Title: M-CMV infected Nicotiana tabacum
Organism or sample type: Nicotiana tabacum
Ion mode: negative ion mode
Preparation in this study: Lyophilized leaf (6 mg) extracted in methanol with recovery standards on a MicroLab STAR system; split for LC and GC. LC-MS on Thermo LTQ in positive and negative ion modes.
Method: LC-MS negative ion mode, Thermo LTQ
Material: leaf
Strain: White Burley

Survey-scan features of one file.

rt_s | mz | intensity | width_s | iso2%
6 | 86.3 | 1.1e3 | 6 | -
16 | 222.2 | 4.9e2 | 3 | -
19 | 96.1 | 8.2e2 | 21 | -
21 | 178.3 | 8.7e2 | 12 | -
26 | 111.2 | 9.4e2 | 7 | -
33 | 246.1 | 1.0e3 | 2 | -
33 | 405.0 | 9.4e2 | 2 | -
33 | 638.3 | 7.3e2 | 2 | -
34 | 427.1 | 1.1e3 | 3 | -
34 | 391.1 | 6.3e2 | 2 | -
35 | 110.3 | 1.3e3 | 2 | -
35 | 336.6 | 5.7e2 | 2 | -
35 | 392.9 | 4.2e3 | 2 | -
35 | 454.6 | 2.9e3 | 2 | -
35 | 398.1 | 2.8e3 | 4 | -
35 | 718.1 | 8.9e2 | 2 | -
35 | 236.3 | 6.8e2 | 4 | -
36 | 207.0 | 4.1e3 | 5 | -
36 | 300.1 | 3.8e3 | 4 | -
36 | 188.1 | 1.3e3 | 2 | -
37 | 142.0 | 2.3e3 | 2 | -
37 | 351.0 | 4.7e3 | 3 | -
37 | 419.0 | 4.6e3 | 3 | -
37 | 385.0 | 4.6e3 | 6 | -
37 | 301.0 | 4.1e3 | 4 | -
37 | 412.8 | 3.2e3 | 3 | -
37 | 281.9 | 2.5e3 | 3 | -
37 | 475.8 | 2.1e3 | 4 | -
37 | 311.1 | 4.0e3 | 1 | -
37 | 302.9 | 4.0e3 | 2 | -
37 | 140.9 | 3.9e3 | 2 | -
37 | 189.1 | 3.8e3 | 2 | -
37 | 241.0 | 3.6e3 | 3 | -
37 | 479.0 | 3.4e3 | 4 | -
37 | 95.1 | 3.1e3 | 7 | -
37 | 435.0 | 3.0e3 | 2 | -
37 | 647.9 | 2.9e3 | 2 | -
37 | 290.1 | 2.8e3 | 2 | -
37 | 449.0 | 2.7e3 | 4 | -
37 | 490.9 | 2.6e3 | 2 | -
